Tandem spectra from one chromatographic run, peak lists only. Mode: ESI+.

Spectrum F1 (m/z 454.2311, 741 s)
73.066  2
282.079  3
294.077  5
296.091  9
297.098  2
312.086  7
366.132  3
398.160  100
399.164  25
400.166  4

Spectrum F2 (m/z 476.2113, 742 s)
136.045  12
163.037  12
285.077  24
316.057  10
372.121  50
386.138  13
388.106  10
390.131  12
397.265  12
404.145  46
405.149  13
406.119  10
418.119  21
429.154  46
430.155  22
444.176  100
461.189  13
462.180  12

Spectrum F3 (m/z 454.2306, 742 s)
73.065  2
294.076  4
296.092  12
312.087  5
366.136  4
398.160  100
399.162  27
400.168  3
454.224  12

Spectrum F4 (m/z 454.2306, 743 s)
73.068  3
282.075  2
294.078  2
296.092  8
297.098  2
312.088  6
336.118  2
366.129  3
398.160  100
398.220  2
399.163  29
400.164  3

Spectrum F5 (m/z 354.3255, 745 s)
77.006  20
97.048  8
99.063  31
101.041  20
111.061  10
113.077  13
117.074  36
127.094  17
129.072  13
131.090  25
147.084  9
159.122  9
295.280  27
313.291  73
314.295  21
331.301  100
332.304  19
354.320  22

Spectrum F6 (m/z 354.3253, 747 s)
61.012  9
75.025  18
77.008  18
79.021  7
93.036  12
99.061  21
113.078  24
117.074  29
127.096  8
129.072  9
131.089  35
147.085  9
295.282  21
296.283  7
313.290  81
314.297  19
331.301  100
332.305  27

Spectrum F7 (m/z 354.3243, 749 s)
61.010  11
75.025  11
99.062  12
103.058  9
113.077  26
117.074  35
129.075  11
131.090  15
147.084  16
149.099  9
159.121  7
295.282  26
296.284  6
313.293  64
314.293  21
315.296  9
331.302  100
332.309  24

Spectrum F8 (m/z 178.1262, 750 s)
70.941  1
91.053  3
97.990  1
101.002  42
103.004  2
107.088  1
116.014  2
119.050  21
125.010  2
133.961  2
139.960  1
152.983  1
161.100  1
162.971  2
163.042  5
176.074  4
176.111  2
178.123  100

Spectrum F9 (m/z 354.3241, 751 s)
61.010  10
75.026  11
75.033  12
77.007  11
79.022  12
89.043  16
99.062  18
101.042  7
111.061  9
113.078  39
117.072  29
131.087  31
145.109  9
295.280  20
313.290  78
314.296  26
331.303  100
332.300  27

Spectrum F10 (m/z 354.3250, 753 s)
75.026  13
77.006  14
79.025  8
97.102  7
99.062  45
101.042  12
113.078  32
117.073  32
127.092  11
129.075  8
131.088  34
145.100  8
295.283  21
296.289  11
313.293  47
314.299  14
331.303  100
332.306  32

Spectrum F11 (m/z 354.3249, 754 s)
75.028  7
77.004  29
99.063  16
113.078  33
117.074  45
127.096  8
129.073  7
131.088  50
135.085  6
145.104  7
245.228  6
295.280  21
296.288  10
313.292  50
314.298  10
331.302  100
332.309  28
333.309  15

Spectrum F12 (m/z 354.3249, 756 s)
75.028  11
77.005  19
89.042  9
99.062  23
101.043  8
113.078  34
114.081  12
117.074  25
127.096  11
131.089  35
145.101  9
147.085  17
295.280  27
313.289  67
314.296  24
331.302  100
332.307  23
333.306  11

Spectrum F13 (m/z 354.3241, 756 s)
75.027  15
77.005  20
99.062  17
103.058  9
113.078  31
117.073  23
121.070  9
127.096  11
131.089  26
135.082  8
149.096  15
295.282  17
296.282  8
313.293  59
314.296  22
331.303  100
332.303  37
354.322  31

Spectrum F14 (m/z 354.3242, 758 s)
75.026  19
77.005  21
79.025  9
99.063  38
101.041  27
113.077  27
114.077  11
117.073  36
127.092  9
131.089  29
135.091  10
143.088  8
149.100  10
295.280  24
313.291  63
314.294  16
331.302  100
332.308  25

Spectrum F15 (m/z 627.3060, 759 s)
241.085  5
255.099  6
267.144  7
295.133  24
296.138  5
297.146  12
309.145  8
315.157  46
315.195  5
316.161  11
494.195  3
535.219  5
549.228  44
550.228  19
591.273  100
592.279  41
593.280  7
609.288  9

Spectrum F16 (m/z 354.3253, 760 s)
61.013  10
75.026  20
77.005  16
89.044  12
99.063  28
101.040  9
113.078  35
117.075  34
127.094  9
129.072  11
131.089  21
147.084  9
295.280  35
296.285  9
313.291  64
314.296  16
331.305  100
332.306  30

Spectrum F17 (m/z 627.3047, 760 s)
227.071  5
255.104  4
295.137  25
296.133  5
297.152  10
309.148  11
315.158  8
323.167  3
341.081  7
507.181  4
537.222  7
549.229  43
550.226  17
591.273  100
592.279  44
593.277  10
609.281  8
610.292  4

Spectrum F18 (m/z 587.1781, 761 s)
152.951  3
170.966  2
259.136  5
305.079  100
306.080  19
307.084  2
319.094  4

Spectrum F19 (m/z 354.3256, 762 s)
61.011  15
75.026  13
99.063  21
103.058  9
113.076  24
117.073  23
129.072  9
131.089  25
145.109  11
147.082  16
295.282  26
296.283  12
313.290  68
314.295  13
331.301  100
332.304  30
333.307  9
354.323  28

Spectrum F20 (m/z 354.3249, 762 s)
61.012  9
75.026  14
77.006  18
79.021  9
95.017  10
99.064  33
101.040  9
103.057  17
111.063  10
113.077  31
117.073  24
131.089  24
135.085  10
295.280  30
313.292  57
314.295  21
331.301  100
332.307  24

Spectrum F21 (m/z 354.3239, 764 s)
61.009  7
75.028  16
77.007  7
99.062  22
101.042  9
107.053  8
111.063  10
113.079  21
117.074  22
127.094  9
131.088  36
147.084  13
295.283  20
313.292  71
314.296  17
331.302  100
332.306  27
333.307  10

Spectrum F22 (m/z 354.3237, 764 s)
75.029  8
77.006  22
79.022  8
85.045  8
85.106  9
97.099  12
99.062  27
101.044  9
113.078  30
117.074  35
129.074  8
131.088  40
147.081  8
295.284  23
313.292  71
314.297  17
331.301  100
332.309  28

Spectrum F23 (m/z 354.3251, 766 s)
61.012  10
75.026  12
77.005  15
95.016  8
99.063  33
107.056  8
113.077  18
115.060  8
117.073  21
131.088  33
145.107  9
147.083  9
295.282  21
313.293  63
314.290  15
331.303  100
332.304  31
354.322  26

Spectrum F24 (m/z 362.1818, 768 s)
306.113  100
307.117  26
308.118  2

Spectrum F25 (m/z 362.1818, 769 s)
306.114  100
307.116  24
308.119  2

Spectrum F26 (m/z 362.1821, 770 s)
306.114  100
307.117  25
308.119  4

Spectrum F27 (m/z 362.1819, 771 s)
306.114  100
307.116  24
308.119  3

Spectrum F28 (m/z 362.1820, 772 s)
306.113  100
307.117  21
308.122  3

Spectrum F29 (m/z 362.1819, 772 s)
306.113  100
307.117  23
308.121  4

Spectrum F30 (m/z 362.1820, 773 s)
306.113  100
307.117  23
308.121  4
362.178  11

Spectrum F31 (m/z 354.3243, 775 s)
95.016  8
97.100  8
99.063  25
101.042  24
103.057  8
111.062  9
113.079  23
117.074  26
129.073  13
131.090  33
147.085  10
295.282  16
313.292  84
314.295  21
331.302  100
332.306  23
333.306  9
354.319  27

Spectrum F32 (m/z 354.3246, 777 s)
61.012  8
75.028  8
77.006  17
79.021  9
95.015  7
99.062  20
101.042  10
113.078  20
117.071  18
129.074  9
131.088  25
295.285  23
296.285  10
313.292  52
314.293  18
331.302  100
332.305  22
349.311  8

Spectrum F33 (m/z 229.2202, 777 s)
90.975  60
95.084  63
101.003  44
103.078  100
117.090  37
125.096  37
139.110  94
145.957  40
149.132  74
152.948  60
163.961  38
170.956  86
173.004  37
188.920  79
193.163  53
204.075  40
211.127  37
227.175  49

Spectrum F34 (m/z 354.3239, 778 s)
75.027  15
77.005  21
97.047  7
99.062  34
101.043  9
113.078  35
117.072  33
127.093  16
131.088  22
145.103  8
163.113  8
295.282  17
296.288  9
313.290  86
314.298  19
315.290  8
331.302  100
332.305  37

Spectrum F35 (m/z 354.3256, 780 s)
77.007  15
85.046  6
97.047  7
99.063  15
101.044  8
111.062  9
113.079  24
117.072  23
121.068  7
127.093  7
129.075  11
131.088  26
295.286  23
313.291  69
314.294  11
331.303  100
332.304  32
333.306  7

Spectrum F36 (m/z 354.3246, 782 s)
75.028  8
77.006  15
99.062  22
101.042  8
103.059  8
107.050  9
113.079  32
117.074  26
131.089  47
135.085  8
245.226  7
295.281  21
296.283  11
313.292  60
314.294  14
331.302  100
332.304  23
349.312  9

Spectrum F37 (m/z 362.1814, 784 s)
264.064  2
288.109  4
306.113  100
307.115  19
308.117  4

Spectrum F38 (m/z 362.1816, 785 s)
288.100  5
306.113  100
307.116  24

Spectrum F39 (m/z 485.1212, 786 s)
121.099  51
223.070  73
224.062  88
225.059  100
226.066  45
255.111  67
299.086  69
303.057  68
350.174  68
358.065  72
483.309  51

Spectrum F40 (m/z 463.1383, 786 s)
149.045  12
167.054  6
207.033  8
223.064  100
224.065  25
225.044  38
281.050  27
282.051  10
285.012  11
297.084  24
298.083  6
299.062  73
300.062  22
301.059  9
355.069  29
356.071  9
357.070  9
371.100  7

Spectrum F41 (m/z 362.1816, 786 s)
288.102  5
306.112  100
307.116  18

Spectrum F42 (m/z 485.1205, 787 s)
89.059  85
115.955  46
116.964  37
140.068  41
150.051  89
177.176  44
181.132  51
209.052  39
225.062  100
239.240  76
300.060  51
300.980  44
301.060  49
303.060  39
352.164  54
371.133  58
380.124  51
483.338  77

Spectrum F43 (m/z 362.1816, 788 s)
163.079  2
288.104  3
306.112  100
307.115  17
319.133  2

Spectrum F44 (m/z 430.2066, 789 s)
111.116  3
117.090  3
163.104  3
213.049  4
233.196  4
243.129  3
293.952  3
318.076  6
318.205  3
328.312  4
351.247  4
362.153  3
373.133  4
373.302  3
374.137  100
375.133  27
376.134  3
409.292  4

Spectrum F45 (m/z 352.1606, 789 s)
61.011  9
77.006  26
97.046  9
97.100  11
103.056  10
111.064  10
113.076  15
117.073  26
127.094  13
131.089  17
228.068  11
284.091  37
295.281  28
313.293  95
322.105  12
331.300  100
332.304  9
335.291  13

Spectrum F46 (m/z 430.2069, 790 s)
136.037  4
136.975  4
147.114  4
163.142  4
201.172  4
209.084  4
313.137  4
349.676  4
350.122  4
350.878  4
353.284  4
356.362  4
361.193  5
374.134  100
375.145  32
413.282  5
413.457  4
415.173  5

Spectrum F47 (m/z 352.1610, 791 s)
75.026  19
77.005  25
89.040  12
95.015  8
99.064  25
101.042  11
111.062  8
113.077  24
117.073  20
131.089  28
147.085  11
149.097  7
295.280  17
313.290  70
314.303  6
331.301  100
331.340  13
332.302  13

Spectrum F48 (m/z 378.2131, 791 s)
254.082  3
266.081  66
267.084  12
322.143  100
323.146  22
324.151  3

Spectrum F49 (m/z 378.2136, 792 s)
254.081  3
266.081  62
267.085  9
322.143  100
323.146  24
324.148  3

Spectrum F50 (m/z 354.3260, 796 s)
75.026  13
77.006  15
89.043  7
99.063  23
101.042  11
113.078  21
117.073  18
129.072  8
131.090  26
145.108  7
147.083  10
295.280  35
296.284  9
313.293  70
314.293  19
331.302  100
332.305  31
333.301  10

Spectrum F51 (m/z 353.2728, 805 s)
61.012  8
77.004  9
95.017  7
99.063  18
101.043  11
111.061  8
113.078  20
117.072  23
127.092  11
131.090  23
145.106  11
295.276  13
296.287  8
313.292  61
314.295  12
331.302  100
332.302  19
338.342  9

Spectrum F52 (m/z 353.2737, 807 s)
61.009  9
75.025  9
77.006  12
79.022  9
95.015  8
99.062  24
101.042  12
113.078  21
117.072  28
129.073  8
131.090  19
143.090  8
147.084  12
295.282  34
313.292  60
314.295  20
331.303  100
332.305  23

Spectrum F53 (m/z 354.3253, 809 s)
75.028  8
77.006  15
89.041  8
95.016  9
99.063  28
101.041  9
111.061  9
113.079  29
114.081  7
117.072  26
127.094  9
131.088  26
295.280  30
296.284  11
313.292  76
314.294  16
331.302  100
332.305  29

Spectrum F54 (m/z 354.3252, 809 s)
61.013  7
75.026  14
77.006  17
89.044  8
95.015  7
99.063  21
101.041  7
111.120  8
113.078  18
117.073  21
129.072  8
131.089  24
147.084  8
295.284  21
313.292  52
314.297  14
331.303  100
332.307  27

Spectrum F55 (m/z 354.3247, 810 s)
77.005  11
89.043  8
93.035  10
97.102  6
99.062  21
101.041  10
113.078  16
117.074  29
129.074  6
131.088  31
147.086  9
295.283  21
296.286  7
313.292  71
314.297  17
331.302  100
332.305  28
349.308  6

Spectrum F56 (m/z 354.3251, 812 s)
61.012  8
75.027  12
77.005  16
99.063  34
111.116  9
113.077  27
117.072  30
127.094  11
129.075  12
131.088  26
147.083  11
149.101  9
295.282  30
313.291  91
314.295  13
331.303  100
332.307  36
333.304  12

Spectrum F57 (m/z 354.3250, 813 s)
61.010  14
75.026  16
77.004  10
95.015  11
99.063  27
101.041  13
113.078  32
117.073  36
127.093  15
129.074  11
131.088  33
295.281  38
313.291  77
314.294  21
331.302  100
332.305  27
333.311  12
354.320  41

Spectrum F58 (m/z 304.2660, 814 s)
85.105  51
91.052  43
107.966  47
113.132  39
145.103  40
153.107  39
166.006  43
167.953  48
193.129  62
202.994  64
217.029  51
227.084  42
256.179  41
269.990  41
285.144  40
287.189  41
302.166  70
302.281  100

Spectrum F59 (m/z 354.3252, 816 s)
61.011  8
75.025  9
77.005  16
79.022  12
89.041  8
99.063  25
101.041  9
113.078  21
117.072  23
127.093  8
131.089  28
135.084  8
147.083  9
295.280  27
313.290  74
314.295  18
331.303  100
332.307  33

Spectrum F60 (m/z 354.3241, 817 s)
75.027  15
77.005  17
89.041  9
95.015  9
99.063  32
101.041  9
113.079  21
117.074  18
129.072  8
131.089  26
145.105  11
147.082  7
295.282  28
313.290  69
314.293  21
331.302  100
332.306  25
333.299  9

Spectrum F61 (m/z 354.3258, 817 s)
75.025  6
77.007  14
89.043  6
99.063  17
101.044  9
103.057  7
113.079  27
117.073  23
127.094  6
129.074  9
131.089  27
147.086  10
295.284  25
313.293  65
314.292  14
331.303  100
332.305  31
333.308  9

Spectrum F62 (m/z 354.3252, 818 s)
61.012  8
75.026  9
77.006  19
89.047  8
99.062  22
101.041  10
111.061  8
113.078  31
117.074  30
127.092  10
129.075  17
131.089  30
147.084  19
295.280  24
313.293  85
314.296  26
331.301  100
332.304  38

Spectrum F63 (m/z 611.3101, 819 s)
121.109  2
255.101  17
279.231  3
281.109  4
283.130  4
295.131  4
311.164  2
355.071  2
495.181  11
537.226  100
538.228  36
539.239  7
551.234  5
552.247  4
555.239  3
593.291  27
594.291  11

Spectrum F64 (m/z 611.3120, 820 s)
81.068  3
255.100  20
279.231  4
281.120  2
283.132  4
295.132  3
299.063  2
355.070  5
495.183  7
537.228  100
538.232  37
539.234  11
540.249  3
551.232  7
552.248  5
555.246  3
593.289  28
594.294  13

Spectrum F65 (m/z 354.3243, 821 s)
61.010  10
75.027  14
77.006  15
99.063  31
101.041  11
113.078  23
117.072  22
127.094  12
131.090  27
147.083  9
295.281  31
296.284  12
313.292  60
314.295  16
331.303  100
332.306  24
333.305  11
354.319  29

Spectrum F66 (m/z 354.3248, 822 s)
61.010  9
75.026  8
77.005  13
95.017  6
99.062  16
101.043  10
111.063  8
113.078  18
117.075  20
129.073  10
131.088  20
147.083  8
295.280  28
296.285  8
313.292  59
314.296  19
331.303  100
332.303  21

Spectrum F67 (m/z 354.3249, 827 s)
75.027  12
77.005  13
79.022  7
85.048  7
99.062  26
101.042  9
113.078  29
117.072  18
127.093  7
129.074  8
131.089  30
147.082  10
295.280  21
296.286  9
313.291  63
314.297  14
331.303  100
332.302  20

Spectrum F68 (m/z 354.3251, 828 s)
75.026  12
77.007  12
79.021  7
95.016  9
99.062  24
101.042  15
111.062  8
111.115  7
113.078  23
117.072  24
129.071  8
131.089  30
295.279  27
296.282  8
313.291  50
314.294  18
331.303  100
332.303  25

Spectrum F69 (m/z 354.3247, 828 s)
61.012  7
77.006  7
99.062  17
101.043  6
111.063  7
113.079  20
117.072  18
121.067  7
127.094  8
129.073  6
131.089  22
147.086  7
295.281  28
296.282  6
313.293  62
314.294  11
331.302  100
332.303  23

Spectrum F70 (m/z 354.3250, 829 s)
61.011  11
75.026  11
77.006  13
79.023  7
89.041  8
99.061  28
113.079  30
117.073  19
127.094  10
129.073  10
131.089  29
147.086  14
295.281  28
313.292  64
314.295  19
331.302  100
332.303  24
333.304  9

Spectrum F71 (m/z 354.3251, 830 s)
61.010  7
75.026  13
77.006  10
79.023  8
97.099  7
99.062  23
101.041  9
113.078  25
117.073  20
127.093  8
131.089  17
145.103  10
147.084  8
295.281  30
313.292  62
314.293  21
331.303  100
332.306  23

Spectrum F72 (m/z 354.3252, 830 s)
61.012  8
75.026  13
77.006  14
89.042  7
93.037  7
95.017  13
99.062  29
113.078  31
117.073  32
127.095  14
129.074  9
131.088  30
147.080  10
295.282  25
313.291  67
314.296  17
331.301  100
332.305  27

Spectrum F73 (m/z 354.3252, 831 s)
61.012  11
75.026  11
77.008  7
97.101  8
99.063  27
101.043  11
113.078  20
117.073  24
127.092  7
129.072  7
131.089  35
147.084  12
295.281  35
296.284  9
313.291  69
314.294  18
331.303  100
332.305  25

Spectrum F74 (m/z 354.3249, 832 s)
75.026  12
77.006  10
79.022  8
99.062  21
101.041  12
111.062  7
113.077  21
117.073  25
129.075  9
131.088  27
135.084  6
147.084  17
295.281  25
296.287  7
313.292  56
314.297  19
331.302  100
332.306  25

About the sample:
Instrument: Maxis II HD Bruker q-TOF
Preparation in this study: Natural product library plate 15 injected at 5 or 10 uL; Bruker Maxis II HD q-TOF, data-dependent MS/MS with varied filtering windows.
Material: NIH natural products library plate 15
Method: filtering window 5 Da
Project: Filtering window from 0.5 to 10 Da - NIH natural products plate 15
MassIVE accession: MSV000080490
